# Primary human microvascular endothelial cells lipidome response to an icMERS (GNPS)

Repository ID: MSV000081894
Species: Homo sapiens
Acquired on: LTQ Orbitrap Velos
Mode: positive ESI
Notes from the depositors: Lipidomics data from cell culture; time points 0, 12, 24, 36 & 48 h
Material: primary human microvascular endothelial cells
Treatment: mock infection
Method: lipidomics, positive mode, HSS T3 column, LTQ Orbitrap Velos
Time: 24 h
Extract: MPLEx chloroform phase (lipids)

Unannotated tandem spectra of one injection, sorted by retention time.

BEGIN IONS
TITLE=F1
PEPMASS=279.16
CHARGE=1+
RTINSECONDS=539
149.0165 27
195.1710 4
205.0255 100
219.1573 3
223.1170 5
233.1868 5
243.2754 6
261.1921 35
END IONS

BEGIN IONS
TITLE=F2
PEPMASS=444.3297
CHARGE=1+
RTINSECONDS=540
121.0642 36
133.0854 55
147.0800 7
165.0904 52
177.1113 10
209.1164 25
227.1270 8
233.1890 17
271.1530 6
277.2152 31
315.1789 100
427.3034 10
END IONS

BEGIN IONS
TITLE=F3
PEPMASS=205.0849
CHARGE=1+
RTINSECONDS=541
83.1088 4
107.1233 6
109.1047 16
121.1302 15
123.1407 9
131.1086 3
133.1759 3
135.1026 41
147.1798 13
149.0752 100
159.0434 3
163.0923 34
177.2194 25
187.1273 47
END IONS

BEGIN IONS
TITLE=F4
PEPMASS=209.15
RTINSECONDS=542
107.1436 3
109.1338 10
111.1279 4
121.0893 15
123.0946 14
125.1211 6
135.1220 14
139.0977 16
149.0956 25
151.1275 8
153.1490 29
163.1658 21
167.1708 14
191.1480 100
END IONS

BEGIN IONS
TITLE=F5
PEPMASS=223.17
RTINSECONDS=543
137.0996 4
139.1098 12
149.0977 11
153.1543 16
161.1994 3
163.2001 6
165.1121 14
167.0751 17
181.2320 5
195.2408 5
205.1862 100
207.1100 4
END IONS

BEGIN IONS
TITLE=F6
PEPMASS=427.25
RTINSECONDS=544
121.0641 39
133.0853 47
147.0799 7
165.0904 50
177.1110 8
209.1164 20
227.1274 5
233.1497 7
233.1890 21
271.1526 5
277.2150 27
315.1787 49
410.2188 100
END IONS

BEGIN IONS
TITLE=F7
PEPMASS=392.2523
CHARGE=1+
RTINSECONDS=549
207.1122 6
308.1956 100
374.2423 41
392.2527 20
END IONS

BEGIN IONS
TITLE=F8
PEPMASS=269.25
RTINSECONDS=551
109.1260 27
123.1176 31
127.0844 32
135.0705 8
137.1174 20
141.1428 4
151.1154 6
165.1060 5
167.1900 4
177.2256 8
181.2167 4
191.2193 12
193.2323 14
195.0984 80
207.2100 7
209.2129 5
213.0881 7
223.1251 13
225.1586 6
233.1843 81
237.1176 29
251.1902 100
END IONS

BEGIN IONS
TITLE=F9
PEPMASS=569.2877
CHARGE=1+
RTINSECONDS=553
135.0436 48
149.0390 3
159.0267 6
173.0582 8
175.1719 3
191.1617 4
265.0974 28
283.1698 15
285.1102 92
325.1666 100
326.2636 3
327.2597 40
457.1852 10
486.4184 4
509.4293 6
511.3138 5
538.9507 5
551.4041 18
552.4099 12
560.3741 31
561.4158 4
END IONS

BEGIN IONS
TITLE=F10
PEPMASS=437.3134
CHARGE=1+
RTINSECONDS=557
140.1065 3
308.1956 82
374.2422 50
392.2527 100
END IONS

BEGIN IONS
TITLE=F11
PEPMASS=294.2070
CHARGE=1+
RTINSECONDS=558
136.0750 7
149.0591 3
156.1377 5
182.0569 100
203.1051 4
221.1165 11
238.1195 29
262.1773 5
276.1931 4
276.2306 7
277.2148 9
294.2043 47
END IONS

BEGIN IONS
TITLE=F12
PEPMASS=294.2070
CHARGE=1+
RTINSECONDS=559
221.1629 69
238.2356 4
277.0543 100
END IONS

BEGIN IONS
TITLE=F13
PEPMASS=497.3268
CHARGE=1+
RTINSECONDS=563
265.2223 6
270.1351 8
365.3271 8
367.2781 7
409.1850 8
410.2758 29
421.3592 6
423.3451 11
437.3565 36
439.2872 27
441.0593 12
451.4307 9
452.3581 22
461.4071 13
462.4355 6
465.3987 9
467.3199 11
479.3544 100
480.3311 33
488.5163 45
489.4449 15
497.3213 72
END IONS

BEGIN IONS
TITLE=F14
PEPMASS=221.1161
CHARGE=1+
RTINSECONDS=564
125.0593 1
133.0650 1
133.1004 1
135.0801 1
137.0593 6
147.0800 2
149.0591 1
149.0956 1
151.0748 3
151.1111 2
161.0956 1
165.0540 21
165.0907 3
175.1111 4
179.1060 8
193.1216 13
203.1063 1
203.1420 2
221.1166 100
END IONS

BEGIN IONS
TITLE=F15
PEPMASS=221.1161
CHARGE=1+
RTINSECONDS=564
99.0982 3
134.9885 3
137.0686 5
147.1714 3
149.1043 4
151.0838 4
163.1026 8
165.0469 100
177.2044 4
179.2129 7
193.1675 19
203.1434 40
END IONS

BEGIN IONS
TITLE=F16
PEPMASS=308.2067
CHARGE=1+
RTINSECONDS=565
207.1132 100
224.1602 42
225.1262 12
252.2510 3
290.2333 22
291.1698 28
END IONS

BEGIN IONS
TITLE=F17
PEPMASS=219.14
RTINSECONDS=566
121.1159 6
135.1089 22
137.1395 4
145.1886 9
149.0857 36
159.1864 3
161.1539 14
163.1980 25
173.1715 8
177.1790 17
191.2037 22
201.1574 100
END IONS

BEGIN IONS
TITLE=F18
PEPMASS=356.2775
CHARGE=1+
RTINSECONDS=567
227.1193 100
300.1913 5
320.2313 7
321.3087 4
338.3385 20
339.2673 77
356.2805 17
END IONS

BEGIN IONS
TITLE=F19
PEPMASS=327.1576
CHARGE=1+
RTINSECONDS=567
149.0594 38
177.0541 9
205.0853 100
281.1164 3
309.1476 42
END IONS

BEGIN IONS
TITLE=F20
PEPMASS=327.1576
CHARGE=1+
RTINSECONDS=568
149.0779 33
205.0551 100
309.1342 48
END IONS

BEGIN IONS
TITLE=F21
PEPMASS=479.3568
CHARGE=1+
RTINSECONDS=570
102.1265 4
110.8685 3
123.0799 3
161.0358 7
163.0513 15
179.0461 16
193.0617 30
308.1956 73
367.0677 4
367.2703 4
374.2421 48
392.2527 100
423.1310 66
447.1672 6
END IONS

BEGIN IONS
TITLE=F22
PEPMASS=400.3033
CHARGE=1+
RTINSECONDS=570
98.9837 11
101.0513 4
101.0952 10
102.0985 6
121.0638 15
121.8304 4
124.9982 6
129.8253 4
133.0845 8
143.0096 25
153.8971 4
165.0901 20
176.9035 5
197.0367 4
199.0722 100
200.0758 50
268.9589 5
271.1527 42
277.2158 6
283.2615 5
300.1643 22
365.2476 4
END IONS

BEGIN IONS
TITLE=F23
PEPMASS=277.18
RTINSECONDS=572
149.1193 5
155.1143 23
165.0944 8
193.0931 9
219.1718 4
221.1585 100
231.1615 5
233.1997 4
249.1752 7
259.2391 27
END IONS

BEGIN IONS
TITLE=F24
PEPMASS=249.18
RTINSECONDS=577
109.0902 9
123.0967 5
127.1079 5
135.1340 12
149.1538 9
151.0352 9
161.0695 7
163.1421 12
165.0780 9
175.1249 12
176.2006 5
177.1734 6
179.1210 34
189.1413 7
193.1396 13
203.1077 10
207.1291 5
221.1427 7
231.1805 100
END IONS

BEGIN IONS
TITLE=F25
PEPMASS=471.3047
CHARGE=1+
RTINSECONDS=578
133.0613 4
177.1193 4
277.2311 13
302.2030 5
321.2254 4
331.2208 11
359.2202 100
371.2261 58
415.2288 4
424.3014 11
428.4032 4
453.2995 5
END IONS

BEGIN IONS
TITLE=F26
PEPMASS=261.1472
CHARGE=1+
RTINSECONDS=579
135.0800 5
139.0748 6
149.0592 8
149.0956 4
159.0798 2
163.1111 2
173.0955 4
175.1112 3
177.0903 6
187.1111 8
189.0904 5
191.1060 7
201.1267 10
205.0851 4
205.1217 4
215.1423 54
219.1006 2
233.1163 3
233.1522 4
243.1371 75
243.1734 5
261.1474 100
END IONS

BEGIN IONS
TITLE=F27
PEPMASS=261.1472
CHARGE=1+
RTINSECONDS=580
135.1375 3
139.0695 7
149.1035 7
175.0872 5
177.0727 5
187.2356 5
191.1071 21
201.1844 6
203.1196 7
205.1328 10
215.1417 30
217.1366 6
219.1761 6
233.1537 10
243.1619 100
END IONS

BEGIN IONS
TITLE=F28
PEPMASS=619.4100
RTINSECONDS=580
121.0641 13
131.0695 9
133.0853 100
147.0797 7
165.0904 32
177.1113 41
191.1060 9
202.1068 5
209.1165 20
221.1377 13
233.1890 21
235.1309 7
255.1592 6
259.2040 7
277.2149 90
303.2304 7
321.2409 25
359.2047 10
403.2305 7
447.2562 57
515.3541 6
559.3816 84
END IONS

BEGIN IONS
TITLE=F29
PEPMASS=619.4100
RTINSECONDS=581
559.3885 48
601.7731 10
602.4324 100
END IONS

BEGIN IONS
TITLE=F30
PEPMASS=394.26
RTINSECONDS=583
308.1954 16
309.1988 45
310.2011 100
374.2414 4
376.2482 65
394.2589 46
END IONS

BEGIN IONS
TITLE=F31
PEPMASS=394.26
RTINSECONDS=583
309.2469 5
310.2606 9
374.3129 6
375.4361 10
376.2970 100
377.2779 10
END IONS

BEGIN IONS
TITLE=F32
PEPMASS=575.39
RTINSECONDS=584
515.3881 24
557.7510 10
558.4310 100
559.4407 17
END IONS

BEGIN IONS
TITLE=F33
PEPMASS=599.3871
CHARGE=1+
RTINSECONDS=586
159.0144 5
184.1305 18
216.1114 96
298.1738 100
298.8668 3
302.1734 38
385.2647 81
416.2349 48
424.3317 5
467.3456 86
499.3055 15
538.3365 5
541.4123 3
554.4688 4
581.4153 11
582.3920 8
END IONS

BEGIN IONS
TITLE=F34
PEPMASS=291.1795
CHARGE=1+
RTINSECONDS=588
109.0751 4
149.0815 10
151.1831 18
169.1302 18
179.1609 23
207.0964 7
219.2456 3
221.1823 17
229.2282 5
233.2742 5
235.0521 100
245.1725 6
249.2085 5
273.2039 88
END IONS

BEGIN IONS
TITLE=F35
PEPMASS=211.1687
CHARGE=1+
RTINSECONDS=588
95.0486 1
95.0849 9
97.1005 4
99.0799 1
109.0643 3
109.1007 15
111.1162 2
113.0591 2
123.0800 9
123.1164 8
127.0749 12
137.0957 4
137.1323 1
141.0906 8
151.1112 3
151.1476 1
155.1062 3
165.1632 18
169.1219 1
193.1218 1
193.1581 2
211.1686 100
END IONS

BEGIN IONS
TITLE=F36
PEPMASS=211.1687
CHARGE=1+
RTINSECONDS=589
57.0137 6
69.0869 19
81.1049 4
83.1121 35
95.1312 26
97.1130 43
99.0791 3
109.1124 74
111.1143 24
121.1419 4
123.0891 67
127.0762 54
129.1621 6
137.1125 39
141.1603 53
143.1528 4
151.1559 20
153.1580 4
155.1250 30
169.1593 10
193.1734 100
END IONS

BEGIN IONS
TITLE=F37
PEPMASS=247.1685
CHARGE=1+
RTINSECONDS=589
125.0956 6
135.0800 12
147.0800 6
149.0593 19
149.0956 12
159.0800 5
161.0956 5
163.0748 11
163.1113 16
173.0956 9
175.1113 7
177.0904 47
187.1112 5
189.1269 6
191.1060 37
200.1191 3
201.1268 13
203.1423 5
219.1372 4
219.1736 4
229.1579 20
247.1684 100
END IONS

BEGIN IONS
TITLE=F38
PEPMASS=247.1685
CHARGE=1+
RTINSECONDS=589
107.0326 5
125.0455 5
135.0716 7
149.1016 15
163.1604 7
173.1537 5
175.1153 8
177.0987 47
187.0297 6
189.1634 19
191.0963 93
201.0940 5
203.1967 9
205.1460 4
219.1662 11
229.1534 100
END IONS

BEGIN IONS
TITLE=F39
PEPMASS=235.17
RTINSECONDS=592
69.0922 8
83.1091 17
85.0631 4
97.1210 34
111.0733 13
113.0334 13
123.1102 8
135.0548 20
137.0642 14
147.0783 5
149.0871 9
151.0394 41
161.1356 11
165.0527 75
167.1674 6
175.1393 13
179.1057 51
189.1179 15
191.2212 4
193.1341 22
207.1435 19
217.1549 100
END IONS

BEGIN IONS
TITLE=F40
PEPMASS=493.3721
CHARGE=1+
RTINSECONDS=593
102.1271 100
END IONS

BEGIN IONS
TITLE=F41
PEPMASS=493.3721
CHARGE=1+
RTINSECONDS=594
102.1217 88
135.0729 3
374.3172 4
375.2962 5
381.3797 5
392.2114 100
417.3727 4
433.4916 6
435.3242 11
448.2669 13
457.2768 5
475.2827 40
476.3848 21
484.9405 8
END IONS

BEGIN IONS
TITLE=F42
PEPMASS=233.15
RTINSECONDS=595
95.1025 4
107.0432 8
109.1352 7
111.0688 7
121.1373 6
135.0605 56
137.1270 7
149.0661 66
159.1873 4
161.1298 4
163.1044 73
173.1600 7
175.1281 10
177.1394 49
187.0645 12
189.1144 8
191.1562 27
205.0875 41
215.1250 100
END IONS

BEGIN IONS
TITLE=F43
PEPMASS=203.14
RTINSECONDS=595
107.0486 2
133.0643 1
133.1008 1
135.0800 18
147.0799 1
147.1163 1
149.0959 1
161.0956 10
161.1319 1
175.0750 2
175.1112 6
203.1422 100
END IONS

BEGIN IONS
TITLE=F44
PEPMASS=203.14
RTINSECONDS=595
107.0850 4
119.0416 6
135.1294 22
143.1785 5
147.0966 25
157.1469 6
161.1578 100
175.1948 54
185.2355 12
END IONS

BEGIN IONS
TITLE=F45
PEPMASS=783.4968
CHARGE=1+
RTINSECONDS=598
374.2348 10
392.1812 100
765.4578 12
766.4169 7
775.1303 4
END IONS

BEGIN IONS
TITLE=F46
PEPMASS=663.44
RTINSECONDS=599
551.3305 5
603.4034 64
607.3719 31
646.3671 100
647.0605 3
END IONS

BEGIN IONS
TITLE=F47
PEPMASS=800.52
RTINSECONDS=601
130.0940 6
133.0854 44
164.8089 6
175.0704 6
177.1131 8
180.0763 6
199.1307 12
220.8095 6
227.1998 100
239.2829 7
255.2301 49
256.2348 13
258.2869 6
307.2613 10
307.8647 7
323.3876 6
350.7924 6
389.8308 6
418.9731 6
465.4549 7
611.1143 6
683.3994 8
END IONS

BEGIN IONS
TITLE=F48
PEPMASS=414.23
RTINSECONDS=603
281.2467 9
295.2269 6
309.2949 7
313.2402 7
314.2484 10
325.2674 5
326.3089 5
340.3604 7
342.2736 6
351.2648 28
353.1550 5
356.3656 9
357.4128 6
358.4066 6
368.3630 14
369.2327 51
370.2939 5
379.3243 20
395.4048 12
396.3441 68
397.2960 100
405.9681 8
END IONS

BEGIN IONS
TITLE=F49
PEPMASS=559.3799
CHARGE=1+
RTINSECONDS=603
121.0642 59
123.0414 3
131.0697 4
133.0853 95
147.0799 26
149.0956 8
163.1111 4
165.0904 50
177.1112 18
209.1161 12
227.1987 4
233.1890 88
259.2046 4
277.2151 100
321.2404 4
359.2064 4
END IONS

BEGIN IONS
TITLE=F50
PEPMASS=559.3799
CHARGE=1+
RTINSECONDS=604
133.0463 12
177.1578 14
221.1817 8
235.0909 10
255.1649 10
265.1775 6
277.2192 54
303.2393 6
321.2639 25
323.3025 7
359.3091 8
365.4039 5
403.2291 7
447.2790 100
471.4832 28
514.4465 13
515.4263 23
516.4316 12
541.3988 17
542.3642 11
547.9142 12
550.5804 9
END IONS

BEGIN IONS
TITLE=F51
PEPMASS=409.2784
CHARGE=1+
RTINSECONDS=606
185.1545 3
237.2328 3
287.3204 7
307.2848 4
311.2956 4
321.2328 8
333.2852 4
335.2865 5
336.1880 4
349.3279 6
351.3735 10
353.2357 4
363.3255 10
367.3918 4
373.3197 14
374.3264 9
377.2647 4
379.3724 3
381.3213 4
391.3707 100
392.2757 71
409.2831 32
END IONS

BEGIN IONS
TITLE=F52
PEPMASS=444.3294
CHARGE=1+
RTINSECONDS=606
121.0643 37
133.0854 51
147.0800 7
165.0905 52
177.1115 11
209.1164 24
227.1268 7
233.1892 18
271.1524 6
277.2153 30
315.1790 100
321.2405 3
427.3035 10
END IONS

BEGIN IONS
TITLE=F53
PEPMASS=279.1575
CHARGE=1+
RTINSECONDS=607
149.0053 24
151.1890 3
205.0412 100
223.2093 4
233.2374 4
243.1907 5
261.1925 25
END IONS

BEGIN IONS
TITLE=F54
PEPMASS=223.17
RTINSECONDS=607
113.1043 4
121.1496 5
123.1199 7
139.1549 16
147.1838 10
149.1818 14
153.1403 17
165.1719 16
166.0852 4
167.1314 26
177.1653 13
181.1302 6
187.1311 5
195.2010 7
205.1658 100
END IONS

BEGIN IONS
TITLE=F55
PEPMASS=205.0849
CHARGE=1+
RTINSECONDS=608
109.0991 19
121.0688 22
123.0895 8
135.0978 60
147.1948 3
149.0496 100
159.0870 5
161.1417 6
163.1147 41
177.1589 25
END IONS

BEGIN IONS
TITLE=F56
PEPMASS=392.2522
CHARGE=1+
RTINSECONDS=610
207.1121 6
308.1955 100
374.2423 39
392.2528 21
END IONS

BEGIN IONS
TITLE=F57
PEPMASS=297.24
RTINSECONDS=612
99.1288 11
140.1445 9
155.1732 6
165.1673 5
175.1078 5
233.2841 10
251.2468 12
261.2616 10
279.2721 100
280.2486 4
END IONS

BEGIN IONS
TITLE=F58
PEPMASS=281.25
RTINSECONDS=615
109.1307 4
123.1223 12
137.1594 5
141.1198 3
145.1929 4
149.1299 4
155.1808 3
165.1432 5
169.1996 4
179.2148 5
181.2088 3
197.1385 5
205.2065 6
207.1304 9
221.2375 7
223.2328 14
225.1811 11
235.2043 10
239.1148 5
245.2413 30
263.2432 100
264.2572 5
END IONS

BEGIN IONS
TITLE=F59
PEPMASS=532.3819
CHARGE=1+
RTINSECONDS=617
121.0643 34
133.0854 100
147.0800 12
149.0956 4
165.0904 53
177.1114 30
191.1059 6
209.1165 26
221.1375 4
233.1891 45
259.2047 6
277.2152 88
315.1789 6
321.2414 12
359.2053 6
403.2311 34
515.3563 12
END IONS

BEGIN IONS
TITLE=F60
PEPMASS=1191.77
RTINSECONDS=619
368.2524 61
693.2646 60
699.7498 26
702.6015 36
764.7021 32
769.2819 51
872.4222 31
881.4367 35
900.7687 41
934.8781 27
988.0901 28
995.4802 35
1019.7352 32
1050.9590 31
1105.6042 45
1109.7015 28
1117.0042 94
1130.6648 61
1131.4452 100
1146.6409 41
1156.9390 49
1174.8145 100
END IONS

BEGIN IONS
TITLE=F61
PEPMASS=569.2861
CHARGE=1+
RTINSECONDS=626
135.0716 27
149.0885 3
173.1018 4
265.1161 17
283.1385 7
285.1608 51
325.2120 50
327.2198 22
457.2821 6
475.3216 3
486.4379 8
497.1714 12
551.4849 6
552.4760 6
560.2607 100
561.0032 30
END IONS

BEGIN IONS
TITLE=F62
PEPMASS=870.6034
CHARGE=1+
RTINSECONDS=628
483.2354 9
496.0342 21
497.1835 9
684.5382 12
685.6888 100
703.5806 10
740.3110 9
753.8918 15
769.7083 8
783.5142 12
800.5262 12
803.6819 9
810.5430 8
811.5010 9
812.7153 12
825.5974 9
835.6558 24
839.2957 12
840.9876 41
843.7518 8
853.1554 72
870.6036 35
END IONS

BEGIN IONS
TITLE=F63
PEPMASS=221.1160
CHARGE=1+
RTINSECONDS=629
125.0593 1
133.1005 1
137.0593 7
151.0749 1
151.1112 2
165.0541 15
165.0911 1
175.1113 2
179.1060 2
193.1217 16
221.1165 100
END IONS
